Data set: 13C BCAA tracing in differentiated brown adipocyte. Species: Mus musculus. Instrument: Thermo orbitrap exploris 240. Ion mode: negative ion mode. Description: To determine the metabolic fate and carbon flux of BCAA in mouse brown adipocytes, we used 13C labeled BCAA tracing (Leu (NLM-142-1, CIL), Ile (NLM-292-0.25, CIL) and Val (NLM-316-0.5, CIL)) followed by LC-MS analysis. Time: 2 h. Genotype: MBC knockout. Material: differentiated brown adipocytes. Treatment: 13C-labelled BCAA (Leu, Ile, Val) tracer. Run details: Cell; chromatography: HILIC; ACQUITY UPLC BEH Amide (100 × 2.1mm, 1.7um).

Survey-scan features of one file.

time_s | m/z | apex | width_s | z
591 | 119.035 | 4.5e5 | 29 | -
591 | 281.151 | 6.7e4 | 90 | -
592 | 116.929 | 4.7e5 | 8 | -
592 | 101.024 | 2.4e5 | 27 | -
592 | 126.905 | 1.7e5 | 30 | -
592 | 123.902 | 8.7e4 | 69 | -
593 | 154.947 | 7.9e5 | 18 | -
593 | 174.955 | 4.4e5 | 29 | -
593 | 166.984 | 3.9e5 | 22 | -
593 | 292.946 | 2.0e5 | 76 | -
594 | 364.889 | 9.4e4 | 56 | 1
594 | 332.860 | 9.1e4 | 50 | -
594 | 287.912 | 6.7e4 | 61 | -
594 | 310.902 | 5.4e5 | 63 | -
594 | 179.038 | 2.3e5 | 8 | -
594 | 80.917 | 1.1e5 | 75 | -
594 | 336.964 | 1.0e5 | 60 | -
594 | 184.028 | 9.2e4 | 91 | -
594 | 155.947 | 8.4e4 | 83 | -
594 | 330.862 | 8.3e4 | 47 | 1
595 | 195.906 | 5.9e5 | 14 | -
595 | 286.912 | 4.8e5 | 62 | -
595 | 133.014 | 3.9e5 | 4 | -
595 | 288.909 | 1.9e5 | 63 | -
595 | 233.979 | 1.3e5 | 81 | -
595 | 311.902 | 1.1e5 | 60 | -
595 | 304.928 | 8.1e4 | 62 | -
596 | 196.994 | 5.2e5 | 52 | -
596 | 370.868 | 1.2e5 | 59 | 1
596 | 246.981 | 9.3e4 | 94 | -
597 | 210.932 | 5.9e5 | 65 | -
597 | 235.182 | 2.5e5 | 12 | 1
597 | 252.884 | 2.4e5 | 58 | -
597 | 254.882 | 2.2e5 | 59 | -
597 | 292.892 | 2.2e5 | 63 | -
598 | 254.961 | 2.5e5 | 59 | -
599 | 191.020 | 3.9e5 | 11 | -
599 | 133.014 | 3.6e5 | 9 | -
599 | 162.956 | 1.8e5 | 5 | -
599 | 209.934 | 1.5e5 | 63 | -
600 | 473.846 | 6.4e4 | 14 | -
601 | 414.875 | 2.4e5 | 16 | 1
601 | 474.843 | 2.4e5 | 15 | 1
601 | 394.974 | 2.3e5 | 16 | 1
601 | 348.934 | 1.2e5 | 17 | 1
601 | 164.951 | 6.7e4 | 20 | -
602 | 396.865 | 1.5e5 | 18 | 1
602 | 252.924 | 1.4e5 | 14 | -
602 | 234.914 | 7.2e4 | 13 | -
602 | 500.905 | 6.6e4 | 18 | -
603 | 96.960 | 8.4e4 | 28 | -
603 | 413.879 | 6.7e4 | 16 | -
604 | 184.938 | 1.2e5 | 125 | -
604 | 360.934 | 1.0e5 | 29 | -
604 | 340.924 | 1.9e5 | 26 | -
604 | 181.009 | 1.2e5 | 20 | -
604 | 378.945 | 6.3e4 | 24 | -
606 | 418.901 | 2.4e5 | 25 | 1
609 | 417.905 | 7.6e4 | 33 | -
610 | 112.986 | 7.1e5 | 5 | -
612 | 94.981 | 7.1e5 | 12 | -
614 | 335.902 | 2.7e5 | 28 | -
614 | 94.981 | 8.9e5 | 3 | -
618 | 146.966 | 3.2e5 | 8 | -
618 | 278.928 | 7.0e4 | 36 | -
618 | 439.876 | 6.8e4 | 26 | -
618 | 259.921 | 6.2e4 | 36 | -
619 | 276.932 | 6.5e5 | 35 | -
619 | 404.941 | 7.8e4 | 28 | 1
619 | 440.872 | 1.2e5 | 28 | 1
619 | 277.931 | 1.2e5 | 33 | 1
622 | 258.921 | 3.3e5 | 41 | -
622 | 380.905 | 2.3e5 | 26 | 1
622 | 379.909 | 1.3e5 | 26 | -
623 | 275.935 | 1.7e5 | 36 | -
623 | 198.954 | 1.4e5 | 41 | -
623 | 241.001 | 1.1e5 | 33 | -
624 | 343.898 | 1.1e5 | 20 | 1
624 | 484.879 | 6.3e4 | 18 | -
627 | 146.966 | 7.5e5 | 9 | -
627 | 212.075 | 8.2e4 | 36 | -
628 | 338.930 | 2.2e5 | 12 | -
628 | 279.961 | 1.3e5 | 12 | -
628 | 303.001 | 9.5e4 | 11 | -
628 | 407.970 | 7.0e4 | 8 | 1
629 | 339.927 | 8.9e5 | 12 | -
629 | 303.997 | 3.6e5 | 12 | 1
629 | 356.941 | 2.8e5 | 10 | -
629 | 330.919 | 1.6e5 | 44 | 1
629 | 383.934 | 1.5e5 | 9 | 1
629 | 341.924 | 8.8e4 | 22 | -
629 | 382.937 | 8.5e4 | 10 | -
629 | 461.912 | 7.0e4 | 8 | 1
629 | 381.974 | 7.4e4 | 17 | -
630 | 89.024 | 6.6e5 | 11 | -
630 | 137.941 | 5.6e5 | 5 | -
631 | 91.040 | 7.7e5 | 27 | 1
631 | 300.968 | 3.9e5 | 42 | -
631 | 179.038 | 3.5e5 | 39 | -
631 | 299.972 | 1.1e5 | 39 | -
631 | 156.998 | 1.0e5 | 7 | -
631 | 257.925 | 9.2e4 | 39 | -
631 | 257.016 | 6.8e4 | 61 | -
632 | 222.991 | 7.0e4 | 29 | -
633 | 134.973 | 1.1e5 | 6 | -
633 | 301.968 | 7.1e4 | 39 | -
635 | 179.038 | 3.4e5 | 22 | -
635 | 71.014 | 8.9e4 | 36 | -
635 | 194.940 | 7.0e4 | 7 | -
636 | 179.989 | 5.6e5 | 12 | -
636 | 96.977 | 4.9e5 | 10 | -
637 | 95.980 | 7.1e5 | 12 | -
637 | 94.982 | 3.8e5 | 3 | -
637 | 105.989 | 1.4e5 | 15 | -
637 | 172.961 | 7.1e4 | 11 | -
639 | 89.024 | 7.1e5 | 10 | -
640 | 96.977 | 4.7e5 | 4 | -
640 | 156.999 | 1.0e5 | 10 | -
641 | 179.989 | 6.7e5 | 5 | -
641 | 135.045 | 1.4e5 | 34 | -
642 | 137.941 | 8.3e5 | 11 | 1
642 | 121.030 | 3.4e5 | 3 | -
642 | 182.989 | 2.6e5 | 27 | -
642 | 117.929 | 1.8e5 | 29 | -
643 | 162.982 | 2.4e5 | 43 | -
643 | 94.005 | 2.0e5 | 56 | -
644 | 95.980 | 7.3e5 | 6 | -
644 | 98.967 | 1.7e5 | 39 | -
644 | 139.938 | 1.4e5 | 48 | -
644 | 126.905 | 1.1e5 | 21 | -
646 | 96.970 | 4.9e5 | 43 | -
649 | 174.955 | 3.2e5 | 30 | -
651 | 96.977 | 5.5e5 | 11 | -
651 | 85.029 | 2.5e5 | 24 | -
651 | 166.984 | 1.6e5 | 50 | -
652 | 159.009 | 1.8e5 | 24 | -
655 | 154.947 | 6.4e5 | 30 | -
655 | 85.029 | 2.5e5 | 4 | -
655 | 94.978 | 1.2e5 | 3 | -
656 | 156.999 | 1.2e5 | 16 | -
659 | 137.941 | 6.0e5 | 17 | -
660 | 159.009 | 2.1e5 | 8 | -
661 | 85.029 | 2.6e5 | 21 | -
665 | 95.980 | 7.7e5 | 25 | -
665 | 151.061 | 3.4e5 | 3 | -
665 | 94.979 | 1.4e5 | 15 | -
666 | 146.966 | 6.9e5 | 27 | -
666 | 96.977 | 5.2e5 | 12 | -
667 | 154.947 | 7.1e5 | 48 | -
668 | 151.061 | 3.4e5 | 9 | -
668 | 159.009 | 2.1e5 | 9 | -
670 | 146.966 | 7.6e5 | 4 | -
670 | 179.038 | 3.8e5 | 7 | -
672 | 95.980 | 7.6e5 | 4 | -
672 | 156.001 | 2.0e5 | 47 | -
675 | 159.009 | 2.4e5 | 11 | -
677 | 94.983 | 1.3e5 | 10 | -
678 | 96.977 | 5.0e5 | 19 | -
679 | 151.061 | 3.1e5 | 11 | -
679 | 156.001 | 2.0e5 | 17 | -
679 | 95.980 | 7.5e5 | 14 | -
682 | 179.038 | 4.4e5 | 14 | -
684 | 89.024 | 6.8e5 | 7 | -
684 | 159.009 | 2.3e5 | 7 | -
687 | 162.982 | 2.2e5 | 32 | -
688 | 179.989 | 7.5e5 | 21 | -
688 | 179.038 | 3.9e5 | 4 | -
689 | 89.024 | 6.9e5 | 5 | -
691 | 96.977 | 4.3e5 | 14 | -
691 | 179.038 | 4.0e5 | 25 | -
692 | 182.989 | 3.3e5 | 46 | -
697 | 73.030 | 5.8e5 | 37 | -
698 | 141.017 | 2.3e5 | 39 | -
698 | 135.045 | 1.3e5 | 11 | -
703 | 182.989 | 3.3e5 | 9 | -
703 | 149.995 | 1.8e5 | 79 | -
705 | 179.989 | 7.9e5 | 16 | -
705 | 94.005 | 2.6e5 | 27 | -
706 | 96.977 | 3.8e5 | 6 | -
707 | 159.009 | 1.9e5 | 9 | -
708 | 156.001 | 2.1e5 | 26 | -
710 | 76.970 | 8.4e5 | 9 | -
710 | 162.940 | 2.1e5 | 46 | -
715 | 179.989 | 8.0e5 | 10 | 1
